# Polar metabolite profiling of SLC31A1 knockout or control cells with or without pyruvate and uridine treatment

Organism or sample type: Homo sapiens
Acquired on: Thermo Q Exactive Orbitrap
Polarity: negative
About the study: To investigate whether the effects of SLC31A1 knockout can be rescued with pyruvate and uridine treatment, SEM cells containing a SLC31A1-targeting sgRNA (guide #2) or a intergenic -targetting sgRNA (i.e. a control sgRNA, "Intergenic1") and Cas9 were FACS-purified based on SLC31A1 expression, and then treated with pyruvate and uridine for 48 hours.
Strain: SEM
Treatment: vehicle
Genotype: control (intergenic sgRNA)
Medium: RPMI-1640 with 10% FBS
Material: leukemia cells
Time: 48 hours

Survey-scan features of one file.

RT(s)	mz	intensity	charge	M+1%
432	214.036	2.0e5	-	-
432	294.055	1.9e5	-	-
432	96.009	1.6e5	-	-
432	197.996	1.5e5	-	-
432	104.991	1.4e5	-	-
432	237.125	1.3e5	-	-
432	127.040	1.3e5	-	-
432	369.003	1.3e5	-	-
432	279.036	1.2e5	-	-
432	253.003	9.9e4	-	-
432	130.051	9.5e4	-	-
432	185.046	9.0e4	-	-
432	505.104	8.2e4	-	-
432	573.092	8.0e4	-	-
432	260.950	7.9e4	-	-
433	243.051	8.1e5	-	-
433	374.079	3.2e5	-	-
433	297.047	2.9e5	-	-
433	260.054	1.2e5	-	-
433	139.998	1.0e5	-	-
435	586.993	1.6e6	1	22
435	260.993	1.6e6	1	12
435	273.976	1.5e6	-	-
435	303.975	1.3e6	-	-
435	110.991	9.4e5	-	-
435	426.937	8.1e5	1	19
435	275.013	7.5e5	-	-
435	261.981	6.6e5	-	-
435	228.013	6.3e5	-	-
435	287.058	4.5e5	-	-
435	164.989	4.3e5	-	-
435	398.957	3.5e5	-	-
435	321.985	3.4e5	-	-
435	394.751	2.9e5	-	-
435	416.947	2.8e5	-	-
435	107.024	2.5e5	-	-
435	185.969	2.4e5	-	-
435	277.995	2.3e5	-	-
435	197.977	1.9e5	-	-
435	168.984	1.6e5	-	-
435	129.031	1.6e5	-	-
435	625.952	1.4e5	-	-
435	584.978	1.3e5	-	-
435	189.091	1.3e5	-	-
435	105.048	1.2e5	-	-
435	136.994	1.1e5	-	-
435	301.069	1.1e5	-	-
435	172.958	8.6e4	-	-
435	241.021	7.9e4	-	-
435	169.062	7.4e4	-	-
435	657.036	7.3e4	-	-
436	458.903	1.2e5	-	-
436	190.094	1.5e6	-	-
436	105.023	2.2e5	-	-
436	425.058	1.8e5	-	-
436	211.025	7.9e4	-	-
436	346.087	7.7e4	-	-
437	531.117	5.9e5	1	29
437	476.086	2.8e5	-	-
437	320.044	1.8e5	-	-
437	406.044	1.7e5	-	-
437	475.091	1.2e5	-	-
438	257.031	1.5e6	1	11
438	206.031	1.3e6	-	-
438	71.014	4.5e5	-	-
438	215.020	4.0e5	-	-
438	183.000	2.3e5	-	-
438	95.980	2.1e5	-	-
438	154.004	2.0e5	-	-
438	74.025	1.8e5	-	-
438	530.121	1.7e5	-	-
438	146.025	1.3e5	-	-
438	393.068	1.3e5	-	-
438	104.991	1.2e5	-	-
438	251.041	1.1e5	-	-
438	471.100	1.0e5	-	-
438	503.086	8.7e4	-	-
438	449.057	8.5e4	-	-
439	276.988	8.3e5	1	16
439	149.046	6.7e5	-	-
439	273.977	6.1e5	-	-
439	260.994	5.8e5	1	9
439	275.980	4.9e5	-	-
439	303.975	3.9e5	-	-
439	261.981	3.4e5	-	-
439	323.044	2.4e5	-	-
439	228.013	2.3e5	-	-
439	401.057	2.3e5	-	-
439	575.108	1.7e5	-	-
439	185.987	1.6e5	-	-
439	130.051	1.5e5	-	-
439	351.979	1.2e5	-	-
439	135.986	1.2e5	-	-
439	404.044	1.1e5	-	-
439	245.016	1.1e5	-	-
439	417.048	9.9e4	-	-
439	169.008	8.7e4	-	-
439	241.021	8.6e4	-	-
439	679.021	8.6e4	-	-
439	233.067	8.3e4	-	-
439	225.004	8.3e4	-	-
439	407.063	7.9e4	-	-
439	263.058	7.3e4	-	-
441	118.015	1.3e5	-	-
441	157.014	1.1e5	-	-
441	304.048	9.0e4	-	-
441	170.046	8.0e4	-	-
441	185.046	7.1e4	-	-
441	134.025	7.0e4	-	-
442	366.996	2.9e5	-	-
442	479.085	2.6e5	-	-
442	219.176	2.3e5	-	-
442	131.018	1.6e5	-	-
442	197.996	1.5e5	-	-
442	256.237	1.4e5	-	-
442	398.059	1.2e5	-	-
442	198.986	1.2e5	-	-
442	224.003	9.3e4	-	-
442	139.051	8.1e4	-	-
443	256.023	8.9e4	-	-
444	83.014	3.4e5	-	-
444	102.020	3.2e5	-	-
444	229.036	2.3e5	-	-
444	474.087	1.5e5	-	-
444	207.034	1.1e5	-	-
444	200.986	1.0e5	-	-
444	330.047	8.7e4	-	-
444	152.996	8.1e4	-	-
444	176.020	7.3e4	-	-
444	124.040	7.0e4	-	-
445	259.985	8.2e5	-	-
445	375.057	1.7e5	-	-
445	593.118	1.5e5	-	-
445	394.939	1.4e5	-	-
445	325.067	1.0e5	-	-
445	347.026	9.5e4	-	-
445	167.035	9.4e4	-	-
445	109.029	8.9e4	-	-
445	185.112	8.5e4	-	-
445	250.065	7.1e4	-	-
446	419.063	1.1e5	-	-
446	437.074	9.3e4	-	-
446	478.099	8.2e4	-	-
447	125.002	8.6e4	-	-
447	293.068	7.0e4	-	-
448	364.054	1.3e5	-	-
448	162.041	7.7e5	-	-
448	76.970	4.0e5	-	-
448	382.064	2.5e5	-	-
448	174.041	8.5e4	-	-
448	168.013	7.5e4	-	-
448	169.008	7.1e4	-	-
448	409.025	7.1e4	-	-
449	403.061	2.6e5	-	-
450	361.078	2.5e5	-	-
450	157.124	2.3e5	-	-
450	189.052	1.9e5	-	-
450	270.946	1.7e5	-	-
450	272.944	1.7e5	-	-
450	325.998	1.6e5	-	-
450	405.068	1.5e5	-	-
450	304.048	1.4e5	-	-
450	365.073	1.4e5	-	-
450	197.978	1.3e5	-	-
450	405.085	1.2e5	-	-
450	251.998	9.1e4	-	-
450	523.075	9.0e4	-	-
450	505.065	8.5e4	-	-
450	366.971	8.2e4	-	-
450	112.012	8.2e4	-	-
450	140.024	8.0e4	-	-
450	136.994	7.5e4	-	-
450	408.059	7.0e4	-	-
451	218.031	3.6e5	-	-
451	113.024	3.5e5	-	-
451	110.025	2.8e5	-	-
451	199.991	1.6e5	-	-
451	179.056	1.6e5	-	-
451	154.002	1.1e5	-	-
451	341.975	8.5e4	-	-
453	100.040	2.0e5	-	-
453	166.054	1.7e5	-	-
453	96.977	1.6e5	-	-
453	571.077	1.2e5	-	-
454	262.057	2.0e5	-	-
454	331.049	2.0e5	-	-
454	381.079	1.2e5	-	-
454	151.997	1.0e5	-	-
454	272.089	9.4e4	-	-
454	109.029	9.3e4	-	-
454	405.048	9.2e4	-	-
454	227.202	8.8e4	-	-
454	359.043	8.2e4	-	-
454	154.994	7.1e4	-	-
455	229.987	6.7e5	-	-
455	260.993	4.6e5	-	-
455	276.988	4.6e5	1	24
455	350.976	4.1e5	1	19
455	426.938	4.1e5	-	-
455	586.993	3.7e5	-	-
455	416.948	2.3e5	-	-
455	362.994	2.3e5	-	-
455	273.977	2.0e5	-	-
455	303.975	2.0e5	-	-
455	275.980	1.8e5	-	-
455	398.960	1.5e5	-	-
455	261.980	1.1e5	-	-
455	458.041	7.6e4	-	-
456	80.965	1.4e6	-	-
456	433.080	1.3e6	1	18
456	87.009	1.0e6	-	-
456	71.014	4.1e5	-	-
456	127.999	2.7e5	-	-
456	153.991	1.4e5	-	-
456	379.069	1.2e5	-	-
456	216.015	1.2e5	-	-
456	170.046	8.3e4	-	-
456	321.064	7.9e4	-	-
456	164.057	7.5e4	-	-
456	216.051	7.1e4	-	-
457	99.009	1.2e6	-	-
457	381.049	8.6e5	1	14
457	362.042	6.8e5	-	-
457	276.041	5.3e5	-	-
457	362.055	4.3e5	1	15
457	432.084	3.9e5	-	-
457	477.070	3.5e5	-	-
457	378.049	3.3e5	-	-
457	495.080	2.8e5	-	-
457	86.025	2.7e5	-	-
457	351.075	2.1e5	-	-
457	377.053	2.0e5	-	-
457	395.064	1.8e5	-	-
457	153.031	1.6e5	-	-
457	361.058	1.6e5	-	-
457	154.004	1.5e5	-	-
457	349.059	1.5e5	-	-
457	126.020	1.4e5	-	-
457	145.051	1.3e5	-	-
457	465.070	1.3e5	-	-
457	234.062	1.3e5	-	-
457	362.079	1.2e5	-	-
457	132.038	1.2e5	-	-
457	409.079	1.2e5	-	-
457	475.054	1.1e5	-	-
457	345.028	1.1e5	-	-
457	351.039	1.1e5	-	-
457	199.171	1.1e5	-	-
457	295.886	9.8e4	-	-
457	336.075	7.6e4	-	-
457	171.139	7.4e4	-	-
459	391.089	5.7e5	-	-
459	301.057	1.3e5	-	-
459	140.035	1.3e5	-	-
459	255.062	9.7e4	-	-
459	205.036	9.2e4	-	-
459	129.056	7.7e4	-	-
459	177.031	7.3e4	-	-
460	363.074	4.7e5	1	18
460	364.041	2.3e5	-	-
460	380.052	1.9e5	-	-
460	449.075	1.5e5	-	-
460	390.049	1.4e5	-	-
460	191.056	4.5e5	-	-
460	160.992	3.7e5	-	-
460	91.022	2.4e5	-	-
460	327.048	1.7e5	-	-
460	173.046	1.7e5	-	-
460	146.018	8.7e4	-	-
460	309.083	7.7e4	-	-
461	353.009	3.0e5	1	13
461	262.018	9.2e4	-	-
462	96.970	1.5e6	-	-
462	389.073	5.6e5	1	19
462	249.062	5.3e5	1	15
462	376.050	3.0e5	-	-
462	287.052	2.8e5	1	8
462	425.094	2.7e5	-	-
462	419.085	2.6e5	-	-
462	223.046	2.5e5	-	-
462	295.068	2.3e5	1	5
462	349.015	1.9e5	1	13
462	283.067	1.9e5	-	-
462	459.100	1.7e5	-	-
462	333.083	1.5e5	-	-
462	192.040	1.5e5	-	-
462	445.100	1.3e5	-	-
462	204.052	1.3e5	-	-
462	392.092	1.3e5	-	-
462	229.959	1.1e5	-	-
462	421.080	9.8e4	-	-
462	447.077	9.7e4	-	-
462	402.992	9.5e4	-	-
462	273.061	9.4e4	-	-
462	161.046	8.0e4	-	-
462	156.996	7.6e4	-	-
462	253.093	7.6e4	-	-
462	234.034	7.2e4	-	-
463	229.987	7.3e5	-	-
463	276.988	3.8e5	-	-
463	380.065	2.5e5	-	-
463	260.993	2.4e5	-	-
463	275.013	2.0e5	-	-
463	111.020	2.0e5	-	-
463	93.035	1.8e5	-	-
463	372.079	1.2e5	-	-
463	247.995	1.2e5	-	-
463	303.975	1.2e5	-	-
463	273.977	1.2e5	-	-
463	367.089	9.3e4	-	-
463	558.999	8.9e4	-	-
463	275.022	8.7e4	-	-
463	261.981	8.5e4	-	-
463	185.969	8.5e4	-	-
465	165.020	2.9e5	-	-
465	189.021	1.8e5	-	-
465	267.072	1.7e5	-	-
465	441.090	1.6e5	1	31
465	305.024	1.4e5	-	-
465	230.067	1.4e5	-	-
465	128.983	1.2e5	-	-
465	258.023	1.1e5	-	-
465	397.063	9.9e4	-	-
465	322.999	9.1e4	-	-
465	455.086	8.5e4	-	-
465	397.009	7.7e4	-	-
466	290.057	2.0e5	-	-
466	413.095	9.9e4	-	-
466	328.014	7.0e4	-	-
466	163.017	1.0e6	-	-
466	291.053	8.7e5	1	7
466	366.073	6.0e5	-	-
466	266.999	2.2e5	-	-
466	247.063	1.5e5	-	-
466	394.009	1.1e5	-	-
466	231.032	1.0e5	-	-
466	313.034	7.0e4	-	-
468	162.970	7.3e5	-	-
468	446.991	5.2e5	1	24
468	515.035	3.3e5	1	18
468	220.984	2.3e5	-	-
468	365.013	1.9e5	1	10
468	160.025	1.8e5	-	-
468	321.083	1.5e5	-	-
468	353.037	1.4e5	-	-
468	395.045	1.1e5	-	-
468	85.010	1.1e5	-	-
468	247.027	1.0e5	-	-
468	363.057	1.0e5	-	-
468	535.054	8.5e4	-	-
468	387.079	8.1e4	-	-
468	352.057	7.7e4	-	-
468	370.064	7.7e4	-	-
468	439.091	7.7e4	-	-
468	220.054	7.6e4	-	-
469	338.062	6.4e5	-	-
469	167.021	3.5e5	-	-
469	73.029	2.0e5	-	-
469	291.072	1.9e5	-	-
469	359.084	1.9e5	-	-
469	116.983	1.2e5	-	-
469	365.085	8.9e4	-	-
469	381.068	8.1e4	-	-
469	230.987	7.9e4	-	-
470	371.030	2.3e5	-	-
471	329.073	1.4e6	1	14
471	201.052	7.5e5	-	-
471	211.001	3.9e5	-	-
471	133.014	3.8e5	-	-
471	350.043	3.1e5	-	-
471	293.069	1.6e5	-	-
471	423.079	1.1e5	-	-
471	274.001	1.0e5	-	-
471	233.067	1.0e5	-	-
471	275.998	8.7e4	-	-
472	336.062	1.5e6	-	-
472	185.009	1.2e6	-	-
472	263.058	1.2e6	1	3
472	219.051	9.1e5	-	-
472	228.010	3.9e5	-	-
472	197.808	3.9e5	-	-
472	487.040	3.7e5	1	19
472	369.086	3.1e5	-	-
472	124.988	2.9e5	-	-
472	325.059	1.9e5	-	-
472	322.002	1.6e5	-	-
472	242.177	1.3e5	-	-
472	248.047	1.2e5	-	-
472	222.981	1.2e5	-	-
472	562.067	1.1e5	-	-
472	244.023	1.1e5	-	-
472	289.029	1.0e5	-	-
474	163.031	9.7e5	-	-
474	321.046	7.4e5	-	-
474	135.022	6.8e5	-	-
474	162.967	3.8e5	-	-
474	189.004	3.5e5	-	-
474	377.073	2.9e5	-	-
474	418.996	2.8e5	-	-
474	354.069	2.7e5	-	-
